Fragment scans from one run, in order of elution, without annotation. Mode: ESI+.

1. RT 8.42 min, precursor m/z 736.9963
87.048 = 27;
99.084 = 49;
103.044 = 21;
115.079 = 41;
117.095 = 100;
157.108 = 41;
175.136 = 87;
186.128 = 40;
233.180 = 37;
313.202 = 36;
347.171 = 21;
389.252 = 62;
405.210 = 37;
447.295 = 55;
463.246 = 21;
467.315 = 23;
505.338 = 28;
521.297 = 28;
579.335 = 23;
637.372 = 27;
695.423 = 38;
735.461 = 39

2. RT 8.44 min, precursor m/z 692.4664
99.086 = 21;
103.044 = 40;
117.094 = 100;
157.107 = 29;
157.123 = 24;
175.136 = 80;
179.101 = 26;
186.125 = 29;
215.150 = 21;
233.180 = 22;
313.202 = 22;
331.211 = 27;
375.204 = 39;
389.251 = 33;
433.245 = 51;
447.297 = 52;
491.281 = 51;
505.335 = 27;
549.324 = 45;
607.365 = 29;
665.411 = 36;
689.445 = 21

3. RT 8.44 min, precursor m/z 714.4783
81.036 = 26;
99.086 = 27;
103.043 = 40;
115.080 = 40;
117.095 = 100;
131.074 = 41;
157.109 = 39;
157.126 = 41;
175.138 = 57;
186.129 = 29;
233.178 = 48;
313.199 = 38;
331.211 = 29;
361.188 = 31;
389.246 = 45;
419.227 = 51;
447.291 = 37;
477.267 = 32;
535.311 = 48;
593.346 = 36;
651.389 = 42;
709.430 = 66

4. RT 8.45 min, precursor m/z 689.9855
99.084 = 27;
103.044 = 26;
108.091 = 24;
115.079 = 27;
117.095 = 100;
157.107 = 31;
157.126 = 26;
175.136 = 60;
233.175 = 29;
331.210 = 25;
375.201 = 32;
389.253 = 46;
433.242 = 23;
434.246 = 20;
447.293 = 47;
491.282 = 34;
549.330 = 36;
607.370 = 40;
663.441 = 23;
665.410 = 31;
666.407 = 19;
686.477 = 19

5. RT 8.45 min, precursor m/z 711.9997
99.085 = 24;
103.043 = 25;
115.078 = 31;
117.095 = 84;
157.124 = 68;
175.134 = 50;
186.126 = 24;
205.109 = 23;
233.178 = 45;
361.184 = 30;
389.251 = 37;
419.223 = 32;
447.293 = 25;
505.337 = 23;
593.364 = 21;
651.388 = 28;
708.475 = 100;
708.788 = 44;
708.982 = 49;
709.125 = 44;
709.456 = 75;
709.786 = 27

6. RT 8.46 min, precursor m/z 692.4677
87.048 = 24;
99.084 = 40;
103.043 = 44;
115.078 = 28;
117.095 = 100;
157.108 = 31;
175.136 = 77;
186.127 = 37;
233.175 = 32;
313.201 = 24;
317.163 = 20;
331.213 = 29;
375.198 = 45;
389.251 = 33;
433.245 = 41;
447.294 = 32;
491.284 = 39;
505.338 = 25;
549.326 = 32;
607.369 = 37;
665.409 = 52;
689.455 = 22

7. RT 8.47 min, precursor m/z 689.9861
99.084 = 29;
103.043 = 35;
115.079 = 22;
117.095 = 100;
133.089 = 16;
157.124 = 21;
175.136 = 58;
233.176 = 39;
313.203 = 26;
331.209 = 18;
375.196 = 23;
389.253 = 36;
433.239 = 32;
447.293 = 20;
491.284 = 18;
549.325 = 28;
607.367 = 35;
608.374 = 19;
663.453 = 20;
665.408 = 34;
686.454 = 34;
686.963 = 17

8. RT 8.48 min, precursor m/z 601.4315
87.049 = 29;
99.084 = 25;
108.089 = 18;
115.080 = 25;
117.095 = 100;
133.089 = 38;
166.094 = 16;
175.139 = 51;
233.174 = 19;
255.160 = 25;
313.199 = 48;
331.214 = 30;
371.242 = 24;
389.254 = 98;
445.283 = 23;
447.296 = 54;
448.287 = 16;
505.337 = 44;
563.374 = 38;
571.358 = 23;
597.349 = 37;
599.397 = 29

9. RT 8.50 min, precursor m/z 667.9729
87.049 = 25;
99.085 = 36;
108.088 = 24;
115.078 = 43;
117.060 = 40;
117.095 = 96;
133.088 = 23;
175.136 = 100;
233.177 = 44;
313.201 = 27;
389.212 = 30;
389.243 = 33;
447.259 = 43;
505.307 = 46;
563.336 = 29;
621.384 = 30;
641.438 = 52;
641.939 = 34;
664.443 = 25;
664.766 = 56;
665.099 = 75;
665.429 = 47

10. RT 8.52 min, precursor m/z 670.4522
87.050 = 23;
99.085 = 34;
115.079 = 22;
117.060 = 55;
117.094 = 100;
157.126 = 29;
175.136 = 63;
186.125 = 32;
233.174 = 40;
313.202 = 33;
331.175 = 22;
331.211 = 27;
389.218 = 36;
389.251 = 57;
429.287 = 23;
447.264 = 51;
505.294 = 60;
505.331 = 37;
563.341 = 47;
621.387 = 39;
641.433 = 59;
641.936 = 36

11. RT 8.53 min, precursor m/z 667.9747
99.084 = 18;
115.078 = 25;
117.058 = 27;
117.095 = 100;
157.109 = 24;
157.126 = 27;
175.135 = 65;
233.178 = 32;
313.200 = 25;
331.211 = 23;
389.249 = 58;
447.259 = 35;
447.297 = 26;
505.301 = 37;
563.342 = 39;
641.438 = 46;
641.935 = 21;
664.452 = 29;
664.766 = 85;
665.097 = 84;
665.436 = 69;
665.766 = 38

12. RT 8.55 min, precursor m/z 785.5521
81.036 = 15;
99.084 = 21;
103.042 = 20;
108.089 = 15;
115.079 = 24;
117.094 = 100;
157.124 = 42;
175.136 = 81;
186.126 = 34;
215.148 = 19;
233.178 = 35;
331.209 = 16;
333.156 = 17;
389.252 = 32;
391.193 = 16;
447.293 = 30;
449.239 = 19;
507.278 = 23;
565.317 = 16;
623.363 = 30;
681.405 = 26;
739.448 = 31

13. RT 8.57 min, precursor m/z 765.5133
87.049 = 24;
99.084 = 20;
103.042 = 35;
117.095 = 100;
157.105 = 25;
157.125 = 51;
175.135 = 92;
186.127 = 42;
233.176 = 49;
331.211 = 28;
347.169 = 22;
389.247 = 34;
405.207 = 36;
447.293 = 47;
463.248 = 28;
505.335 = 40;
521.287 = 28;
579.334 = 32;
637.383 = 37;
695.420 = 40;
753.461 = 38;
754.469 = 22

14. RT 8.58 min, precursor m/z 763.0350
99.084 = 26;
103.042 = 34;
108.090 = 17;
115.080 = 36;
117.094 = 100;
157.108 = 18;
157.125 = 23;
163.100 = 23;
175.136 = 100;
186.126 = 34;
233.177 = 39;
291.219 = 19;
389.251 = 19;
405.209 = 18;
447.292 = 27;
463.252 = 21;
521.296 = 25;
579.334 = 28;
637.368 = 26;
695.412 = 25;
753.459 = 34;
759.515 = 43

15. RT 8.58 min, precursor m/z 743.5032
99.085 = 21;
103.043 = 28;
108.090 = 22;
115.081 = 22;
117.094 = 100;
157.108 = 28;
157.125 = 31;
175.136 = 92;
186.126 = 52;
233.177 = 33;
313.203 = 30;
389.252 = 39;
419.224 = 23;
447.291 = 37;
477.269 = 21;
505.335 = 35;
535.311 = 23;
563.376 = 28;
593.350 = 24;
651.393 = 35;
679.456 = 21;
709.439 = 30

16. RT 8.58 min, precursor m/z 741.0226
87.049 = 28;
99.084 = 25;
103.042 = 30;
115.079 = 36;
117.094 = 100;
157.107 = 38;
157.124 = 42;
175.135 = 80;
186.128 = 48;
233.178 = 40;
313.197 = 27;
331.210 = 27;
389.250 = 43;
409.267 = 26;
447.293 = 43;
477.271 = 30;
505.329 = 27;
563.377 = 24;
593.348 = 29;
651.394 = 33;
709.437 = 35;
737.499 = 21

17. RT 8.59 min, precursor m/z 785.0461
87.049 = 15;
99.085 = 18;
108.090 = 9;
115.078 = 15;
117.095 = 52;
157.105 = 12;
157.127 = 27;
158.079 = 9;
175.134 = 36;
186.126 = 10;
233.178 = 23;
389.248 = 19;
447.292 = 19;
505.335 = 12;
565.317 = 14;
623.361 = 11;
681.404 = 11;
739.446 = 12;
781.018 = 46;
781.524 = 100;
782.024 = 45;
782.529 = 15

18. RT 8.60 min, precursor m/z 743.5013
99.085 = 45;
103.043 = 41;
115.079 = 32;
117.095 = 100;
147.068 = 26;
157.107 = 36;
157.125 = 39;
175.136 = 88;
186.126 = 37;
233.176 = 37;
313.201 = 37;
331.210 = 27;
389.251 = 47;
419.225 = 39;
447.294 = 46;
477.269 = 35;
505.335 = 40;
535.309 = 33;
563.382 = 26;
593.350 = 31;
651.393 = 52;
709.439 = 53

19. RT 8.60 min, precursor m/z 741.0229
99.084 = 23;
103.043 = 22;
108.090 = 21;
115.079 = 20;
117.095 = 100;
157.107 = 22;
157.125 = 35;
175.136 = 87;
186.126 = 22;
205.109 = 18;
233.177 = 52;
313.198 = 24;
371.243 = 20;
389.252 = 38;
419.226 = 23;
447.291 = 32;
496.335 = 19;
505.334 = 33;
535.311 = 33;
651.398 = 21;
709.435 = 20;
737.500 = 40

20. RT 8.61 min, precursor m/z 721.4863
87.048 = 24;
103.042 = 35;
115.078 = 30;
117.095 = 100;
157.109 = 26;
157.125 = 39;
175.136 = 90;
186.128 = 64;
233.176 = 45;
313.202 = 27;
331.208 = 31;
375.201 = 39;
389.250 = 37;
433.240 = 32;
447.292 = 45;
491.286 = 39;
505.331 = 29;
549.331 = 41;
563.373 = 23;
607.369 = 44;
665.403 = 41;
692.467 = 31

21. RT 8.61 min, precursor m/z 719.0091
99.085 = 33;
103.044 = 29;
115.078 = 23;
117.095 = 100;
157.108 = 21;
157.126 = 41;
161.084 = 22;
175.136 = 88;
186.125 = 28;
215.149 = 22;
233.179 = 57;
313.201 = 26;
371.239 = 22;
375.198 = 35;
389.250 = 41;
433.238 = 18;
447.288 = 24;
549.327 = 41;
607.371 = 35;
665.419 = 32;
692.468 = 21;
715.488 = 18

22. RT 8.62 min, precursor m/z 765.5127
87.050 = 17;
99.084 = 21;
108.089 = 17;
115.079 = 17;
117.095 = 100;
157.105 = 20;
157.126 = 19;
175.137 = 51;
186.128 = 30;
191.092 = 16;
233.176 = 24;
331.208 = 13;
371.242 = 15;
387.236 = 13;
389.257 = 32;
447.293 = 30;
463.253 = 25;
521.293 = 19;
579.337 = 18;
637.375 = 20;
695.422 = 18;
753.465 = 22

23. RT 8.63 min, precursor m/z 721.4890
81.036 = 23;
99.084 = 28;
103.043 = 47;
117.094 = 100;
157.108 = 44;
157.124 = 47;
175.136 = 75;
186.128 = 41;
233.177 = 50;
313.201 = 39;
331.212 = 25;
375.202 = 34;
389.252 = 61;
433.242 = 47;
434.249 = 22;
447.293 = 53;
491.284 = 36;
505.334 = 35;
549.326 = 42;
607.367 = 64;
665.410 = 47;
666.409 = 23

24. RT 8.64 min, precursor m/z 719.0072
87.049 = 22;
99.085 = 30;
103.043 = 39;
115.079 = 26;
117.094 = 100;
133.089 = 21;
157.126 = 20;
161.085 = 17;
175.136 = 79;
186.128 = 22;
233.178 = 48;
313.200 = 28;
331.213 = 17;
375.202 = 27;
389.255 = 29;
433.241 = 34;
447.296 = 36;
491.284 = 20;
549.326 = 27;
607.370 = 34;
665.410 = 31;
692.476 = 19

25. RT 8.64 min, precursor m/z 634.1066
99.086 = 27;
108.090 = 30;
117.094 = 100;
133.091 = 19;
157.106 = 52;
175.137 = 71;
233.177 = 42;
313.199 = 39;
331.209 = 31;
371.247 = 20;
389.252 = 61;
390.249 = 28;
429.283 = 17;
447.292 = 81;
448.304 = 18;
505.337 = 73;
506.334 = 31;
525.294 = 20;
563.377 = 56;
564.385 = 16;
576.381 = 17;
621.421 = 44

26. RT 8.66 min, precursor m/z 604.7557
87.049 = 26;
99.085 = 27;
103.043 = 25;
115.078 = 26;
117.094 = 100;
133.089 = 34;
157.124 = 23;
166.095 = 25;
175.137 = 54;
233.174 = 28;
313.202 = 32;
331.213 = 41;
369.353 = 26;
371.245 = 30;
389.250 = 65;
437.239 = 33;
447.296 = 68;
495.277 = 25;
505.334 = 33;
520.327 = 25;
563.379 = 27;
601.392 = 38

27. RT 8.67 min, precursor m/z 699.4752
87.049 = 25;
99.085 = 35;
115.079 = 23;
117.058 = 40;
117.095 = 100;
133.089 = 34;
144.081 = 24;
175.135 = 64;
233.179 = 39;
291.219 = 26;
371.241 = 23;
389.216 = 34;
389.252 = 39;
447.257 = 24;
447.291 = 29;
505.310 = 22;
505.330 = 25;
563.340 = 31;
621.380 = 27;
670.457 = 24;
679.426 = 23;
697.424 = 28

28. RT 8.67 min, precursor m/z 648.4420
99.084 = 19;
117.095 = 37;
131.073 = 19;
157.125 = 16;
175.136 = 34;
233.177 = 15;
331.210 = 14;
345.188 = 15;
389.250 = 17;
447.289 = 25;
461.273 = 20;
505.334 = 19;
590.728 = 15;
612.414 = 100;
612.914 = 46;
613.414 = 24;
636.407 = 15;
644.754 = 14;
645.071 = 43;
645.416 = 46;
645.473 = 26;
646.415 = 13

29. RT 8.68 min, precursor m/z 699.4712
99.085 = 34;
117.057 = 39;
117.094 = 100;
133.091 = 30;
157.108 = 30;
157.126 = 45;
175.136 = 77;
186.127 = 28;
233.175 = 36;
313.204 = 35;
389.217 = 33;
389.252 = 53;
447.255 = 48;
447.293 = 55;
505.303 = 42;
505.333 = 40;
563.349 = 30;
621.383 = 29;
670.457 = 29;
670.960 = 35;
679.426 = 31;
697.433 = 30

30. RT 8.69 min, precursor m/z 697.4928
99.084 = 39;
115.079 = 25;
117.057 = 29;
117.095 = 100;
133.089 = 31;
157.126 = 40;
175.098 = 17;
175.134 = 91;
186.127 = 21;
233.175 = 49;
313.197 = 17;
371.243 = 20;
389.213 = 24;
389.255 = 29;
447.290 = 35;
505.301 = 34;
505.328 = 27;
563.344 = 21;
621.376 = 29;
670.461 = 27;
670.964 = 22;
679.425 = 39

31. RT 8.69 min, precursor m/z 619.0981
87.048 = 37;
99.085 = 40;
115.080 = 81;
117.095 = 100;
133.089 = 39;
175.136 = 75;
177.115 = 36;
313.198 = 34;
331.208 = 33;
389.251 = 69;
397.236 = 37;
447.296 = 68;
481.262 = 35;
484.295 = 29;
505.337 = 58;
539.297 = 30;
540.004 = 30;
542.330 = 25;
563.375 = 54;
597.344 = 61;
615.735 = 34;
616.064 = 43

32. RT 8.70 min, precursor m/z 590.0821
87.047 = 37;
99.086 = 32;
117.094 = 88;
133.088 = 71;
175.135 = 54;
177.115 = 24;
233.178 = 41;
255.159 = 26;
313.198 = 36;
331.208 = 27;
389.251 = 89;
393.210 = 55;
437.239 = 26;
447.291 = 100;
451.259 = 25;
505.332 = 47;
509.293 = 26;
563.364 = 24;
567.332 = 54;
581.317 = 33;
586.701 = 33;
587.549 = 30

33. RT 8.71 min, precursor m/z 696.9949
99.085 = 28;
115.079 = 24;
117.058 = 52;
117.095 = 100;
133.089 = 31;
157.125 = 53;
175.135 = 85;
233.145 = 22;
233.176 = 44;
313.200 = 30;
331.210 = 22;
389.218 = 32;
389.252 = 37;
447.257 = 36;
447.295 = 36;
505.303 = 32;
505.330 = 33;
563.337 = 38;
563.368 = 36;
621.382 = 29;
679.426 = 47;
693.468 = 31

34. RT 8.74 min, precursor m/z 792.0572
87.048 = 21;
99.085 = 26;
103.042 = 22;
108.089 = 21;
115.080 = 29;
117.095 = 100;
157.125 = 42;
165.086 = 17;
175.135 = 93;
186.125 = 34;
233.178 = 52;
291.220 = 19;
389.248 = 34;
447.292 = 30;
463.253 = 19;
505.332 = 23;
521.295 = 21;
579.335 = 21;
637.375 = 17;
695.417 = 28;
753.458 = 26;
788.525 = 23

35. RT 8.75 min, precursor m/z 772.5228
99.085 = 42;
103.044 = 39;
115.080 = 30;
117.095 = 100;
157.106 = 67;
157.126 = 56;
175.136 = 99;
186.127 = 33;
233.176 = 52;
313.199 = 32;
331.214 = 33;
361.185 = 26;
389.252 = 41;
419.226 = 28;
447.293 = 52;
477.269 = 25;
505.339 = 32;
535.314 = 30;
593.356 = 28;
651.389 = 32;
709.437 = 35;
767.477 = 42

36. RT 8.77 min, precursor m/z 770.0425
87.048 = 25;
99.086 = 27;
103.044 = 24;
108.091 = 27;
115.079 = 30;
117.095 = 99;
157.107 = 30;
157.124 = 36;
175.136 = 100;
186.128 = 30;
233.176 = 32;
313.198 = 24;
389.251 = 30;
419.224 = 31;
447.295 = 40;
477.270 = 24;
535.304 = 24;
593.351 = 26;
651.395 = 36;
709.428 = 27;
767.473 = 34;
768.480 = 26

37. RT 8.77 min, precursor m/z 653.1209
87.049 = 44;
89.064 = 51;
99.085 = 29;
108.089 = 30;
117.094 = 100;
133.089 = 90;
144.081 = 36;
157.126 = 47;
175.136 = 69;
177.117 = 55;
233.176 = 31;
389.250 = 52;
447.295 = 49;
505.337 = 44;
595.397 = 69;
595.731 = 36;
596.067 = 29;
649.434 = 30;
649.752 = 57;
650.085 = 57;
650.415 = 45;
651.412 = 29

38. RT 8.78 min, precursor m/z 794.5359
81.035 = 21;
87.049 = 23;
99.084 = 58;
103.043 = 20;
115.079 = 38;
117.094 = 100;
157.108 = 33;
157.126 = 41;
175.135 = 69;
186.128 = 46;
233.178 = 40;
244.171 = 23;
331.209 = 21;
371.242 = 24;
389.251 = 46;
447.292 = 62;
463.251 = 36;
505.336 = 33;
579.333 = 26;
695.420 = 42;
696.417 = 23;
753.464 = 23

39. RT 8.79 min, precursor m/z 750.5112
99.084 = 29;
103.042 = 23;
115.080 = 26;
117.095 = 73;
157.108 = 28;
157.126 = 31;
175.135 = 51;
233.176 = 43;
375.199 = 27;
389.252 = 48;
433.242 = 31;
447.293 = 37;
491.282 = 28;
505.338 = 27;
549.326 = 42;
607.369 = 45;
665.406 = 38;
723.452 = 36;
747.483 = 100;
747.819 = 97;
748.156 = 64;
748.490 = 40

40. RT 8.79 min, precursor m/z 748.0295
87.049 = 14;
99.085 = 25;
103.043 = 15;
115.079 = 16;
117.095 = 56;
157.124 = 18;
175.137 = 47;
186.126 = 17;
233.177 = 32;
389.250 = 21;
433.244 = 18;
447.294 = 14;
505.333 = 18;
549.327 = 16;
607.372 = 14;
665.412 = 18;
723.445 = 16;
744.845 = 98;
745.183 = 100;
745.513 = 75;
745.849 = 39;
746.184 = 20

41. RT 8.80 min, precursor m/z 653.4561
87.048 = 21;
89.064 = 31;
115.080 = 31;
117.095 = 100;
133.090 = 51;
157.125 = 29;
175.134 = 55;
177.120 = 28;
233.177 = 44;
313.205 = 18;
375.234 = 18;
389.252 = 40;
447.293 = 55;
477.296 = 24;
487.328 = 19;
505.333 = 31;
525.291 = 27;
563.374 = 28;
583.328 = 19;
595.393 = 21;
641.371 = 28;
651.411 = 21

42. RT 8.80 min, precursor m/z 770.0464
99.084 = 23;
103.042 = 19;
108.089 = 25;
115.079 = 30;
117.094 = 100;
157.108 = 22;
157.125 = 24;
175.135 = 94;
186.127 = 24;
233.177 = 40;
389.254 = 30;
419.225 = 28;
447.298 = 20;
477.261 = 20;
505.336 = 29;
535.310 = 23;
593.354 = 21;
651.392 = 30;
709.431 = 30;
766.515 = 48;
767.019 = 23;
767.474 = 40

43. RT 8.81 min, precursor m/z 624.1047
87.049 = 14;
99.085 = 18;
103.044 = 9;
115.079 = 12;
117.095 = 28;
133.089 = 32;
175.136 = 38;
177.118 = 13;
233.175 = 17;
319.174 = 8;
371.244 = 12;
377.220 = 9;
389.255 = 21;
447.293 = 16;
451.214 = 11;
505.341 = 20;
540.009 = 10;
563.374 = 9;
567.303 = 9;
621.068 = 10;
621.410 = 16;
622.028 = 100

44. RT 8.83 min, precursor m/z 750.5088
103.043 = 31;
115.079 = 28;
117.093 = 88;
157.107 = 38;
157.124 = 30;
175.136 = 78;
186.126 = 41;
233.178 = 56;
375.199 = 32;
389.252 = 39;
433.243 = 34;
447.294 = 49;
491.280 = 32;
505.334 = 27;
549.331 = 31;
607.370 = 40;
665.411 = 28;
723.450 = 31;
747.483 = 89;
747.817 = 100;
748.153 = 76;
748.488 = 58

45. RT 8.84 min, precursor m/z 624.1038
87.048 = 10;
89.065 = 9;
99.085 = 9;
115.078 = 14;
117.094 = 30;
133.088 = 14;
157.125 = 7;
175.138 = 17;
233.178 = 8;
313.200 = 15;
331.215 = 8;
371.239 = 8;
389.252 = 26;
447.292 = 21;
451.216 = 7;
505.335 = 13;
563.376 = 10;
593.390 = 7;
611.362 = 16;
620.727 = 8;
621.419 = 16;
622.031 = 100

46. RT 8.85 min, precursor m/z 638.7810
87.048 = 25;
89.064 = 19;
99.085 = 17;
115.079 = 18;
117.094 = 100;
133.089 = 22;
175.136 = 50;
177.115 = 29;
186.128 = 17;
233.180 = 19;
313.200 = 15;
331.209 = 18;
389.250 = 47;
447.294 = 61;
481.261 = 23;
484.292 = 16;
505.335 = 51;
513.317 = 20;
563.374 = 28;
597.346 = 23;
621.417 = 23;
635.412 = 18

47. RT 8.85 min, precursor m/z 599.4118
89.063 = 9;
99.084 = 10;
117.095 = 24;
133.088 = 10;
175.136 = 21;
233.177 = 17;
313.201 = 17;
331.208 = 12;
363.162 = 12;
371.238 = 14;
389.250 = 41;
421.202 = 12;
429.280 = 10;
447.291 = 22;
479.251 = 11;
505.336 = 25;
537.285 = 10;
563.377 = 16;
596.058 = 70;
596.392 = 100;
596.730 = 36;
597.062 = 28

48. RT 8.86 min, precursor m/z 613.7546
87.048 = 6;
89.064 = 5;
99.085 = 5;
115.079 = 6;
117.094 = 18;
133.089 = 9;
175.138 = 9;
313.196 = 7;
371.243 = 5;
389.252 = 9;
407.190 = 7;
447.258 = 6;
447.292 = 15;
495.271 = 5;
505.337 = 8;
563.367 = 7;
610.388 = 7;
610.734 = 100;
611.067 = 100;
611.403 = 66;
611.736 = 25;
612.067 = 11

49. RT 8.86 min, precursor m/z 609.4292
87.049 = 35;
89.064 = 35;
99.083 = 50;
115.079 = 49;
117.095 = 81;
157.127 = 62;
175.136 = 69;
177.117 = 49;
233.177 = 58;
255.160 = 33;
313.205 = 33;
331.210 = 43;
371.235 = 39;
389.251 = 76;
393.212 = 43;
447.294 = 100;
505.334 = 68;
509.295 = 30;
563.379 = 46;
567.339 = 43;
606.053 = 39;
606.382 = 33

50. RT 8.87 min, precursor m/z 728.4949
99.085 = 31;
108.090 = 28;
115.079 = 30;
117.095 = 100;
133.089 = 24;
157.106 = 35;
157.126 = 31;
175.136 = 94;
186.127 = 36;
233.178 = 38;
331.210 = 36;
389.216 = 45;
389.255 = 54;
447.262 = 39;
447.293 = 52;
505.301 = 39;
505.335 = 42;
563.349 = 32;
621.385 = 39;
679.426 = 27;
699.474 = 33;
703.788 = 23

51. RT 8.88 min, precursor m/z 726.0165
87.048 = 24;
99.085 = 25;
108.089 = 26;
115.080 = 27;
117.057 = 26;
117.095 = 100;
157.105 = 19;
157.125 = 51;
175.135 = 74;
186.127 = 38;
233.177 = 53;
291.217 = 22;
331.209 = 18;
389.214 = 30;
389.249 = 34;
447.291 = 37;
505.301 = 31;
505.336 = 33;
563.340 = 27;
563.379 = 27;
621.383 = 38;
679.426 = 27

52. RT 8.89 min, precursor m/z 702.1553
87.048 = 28;
89.063 = 32;
99.085 = 70;
108.090 = 24;
117.095 = 86;
133.090 = 61;
144.081 = 33;
157.126 = 55;
166.094 = 29;
175.136 = 70;
177.118 = 25;
188.107 = 23;
233.179 = 28;
363.202 = 29;
393.207 = 30;
405.248 = 24;
565.363 = 23;
644.425 = 25;
698.458 = 24;
699.471 = 78;
699.971 = 100;
700.468 = 55

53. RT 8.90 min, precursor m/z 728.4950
99.085 = 34;
108.090 = 28;
115.080 = 27;
117.058 = 40;
117.095 = 100;
157.105 = 31;
157.125 = 49;
175.137 = 91;
186.127 = 36;
233.178 = 56;
313.198 = 28;
331.213 = 30;
389.219 = 41;
389.255 = 53;
447.259 = 56;
447.291 = 56;
505.302 = 38;
505.333 = 48;
563.370 = 39;
621.400 = 36;
679.426 = 47;
699.480 = 30

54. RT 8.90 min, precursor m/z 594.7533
99.085 = 35;
115.079 = 57;
117.095 = 87;
133.089 = 56;
157.126 = 31;
175.138 = 83;
177.115 = 36;
186.126 = 25;
233.180 = 29;
313.201 = 56;
331.210 = 35;
349.188 = 33;
371.242 = 33;
389.252 = 100;
390.251 = 24;
407.226 = 25;
447.296 = 87;
448.298 = 22;
505.327 = 79;
506.338 = 30;
563.375 = 44;
581.357 = 47

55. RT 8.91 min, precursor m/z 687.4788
87.049 = 24;
89.065 = 31;
99.083 = 22;
115.078 = 30;
117.095 = 100;
133.089 = 76;
144.082 = 30;
157.126 = 23;
175.136 = 57;
177.115 = 30;
191.131 = 18;
233.174 = 20;
389.249 = 18;
393.210 = 32;
429.281 = 18;
505.326 = 17;
623.403 = 20;
629.421 = 29;
629.759 = 23;
630.094 = 21;
681.442 = 20;
684.444 = 33

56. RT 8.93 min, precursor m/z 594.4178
99.085 = 44;
115.080 = 43;
117.095 = 99;
133.088 = 37;
144.080 = 31;
175.136 = 95;
233.178 = 37;
313.199 = 32;
331.209 = 44;
349.186 = 75;
360.213 = 27;
371.243 = 30;
389.252 = 100;
407.224 = 39;
447.292 = 84;
448.301 = 30;
505.335 = 63;
523.310 = 30;
563.370 = 49;
581.348 = 56;
591.049 = 36;
591.881 = 30

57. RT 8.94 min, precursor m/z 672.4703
87.049 = 8;
89.064 = 13;
99.084 = 12;
115.078 = 7;
117.095 = 22;
133.089 = 18;
157.125 = 8;
175.136 = 16;
177.117 = 13;
233.176 = 10;
389.245 = 9;
447.292 = 9;
505.333 = 7;
614.748 = 8;
615.084 = 9;
667.421 = 8;
669.102 = 10;
669.445 = 37;
669.952 = 17;
670.107 = 9;
670.457 = 100;
670.959 = 79

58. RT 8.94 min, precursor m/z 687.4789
87.049 = 24;
99.085 = 40;
115.078 = 36;
117.094 = 100;
133.089 = 52;
157.126 = 27;
166.095 = 31;
175.135 = 64;
233.177 = 37;
371.240 = 22;
389.253 = 35;
447.293 = 42;
477.295 = 22;
505.333 = 23;
549.355 = 27;
563.380 = 29;
621.419 = 28;
629.425 = 36;
629.755 = 29;
679.462 = 23;
683.773 = 24;
684.444 = 23

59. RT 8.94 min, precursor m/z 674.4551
89.065 = 29;
99.085 = 18;
115.079 = 19;
117.095 = 55;
133.090 = 49;
175.135 = 46;
177.115 = 27;
233.177 = 16;
377.217 = 16;
389.246 = 29;
405.241 = 15;
447.292 = 27;
491.307 = 15;
505.335 = 20;
535.341 = 14;
593.378 = 17;
614.747 = 16;
670.957 = 100;
671.461 = 76;
671.756 = 18;
671.960 = 28;
672.743 = 21

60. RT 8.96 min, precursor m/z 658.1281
87.049 = 40;
89.063 = 44;
99.085 = 36;
115.079 = 42;
117.094 = 100;
133.089 = 53;
157.125 = 42;
175.135 = 66;
177.114 = 24;
233.176 = 48;
313.200 = 22;
371.240 = 22;
389.248 = 39;
419.259 = 34;
433.274 = 29;
447.287 = 38;
505.337 = 32;
563.377 = 23;
595.367 = 34;
637.410 = 23;
655.090 = 22;
655.428 = 28

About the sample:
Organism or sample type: Mus musculus
MS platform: impact
Extract: 50% methanol
Health: Chagas disease (infected)
Treatment: Trypanosoma cruzi infection (CL+Luc)
Material: feces
Method: LC-MS C18 positive ESI, maXis Impact
Time: day 10 post-infection
Infection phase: post
Latitude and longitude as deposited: 32.84 N, 117.26 W
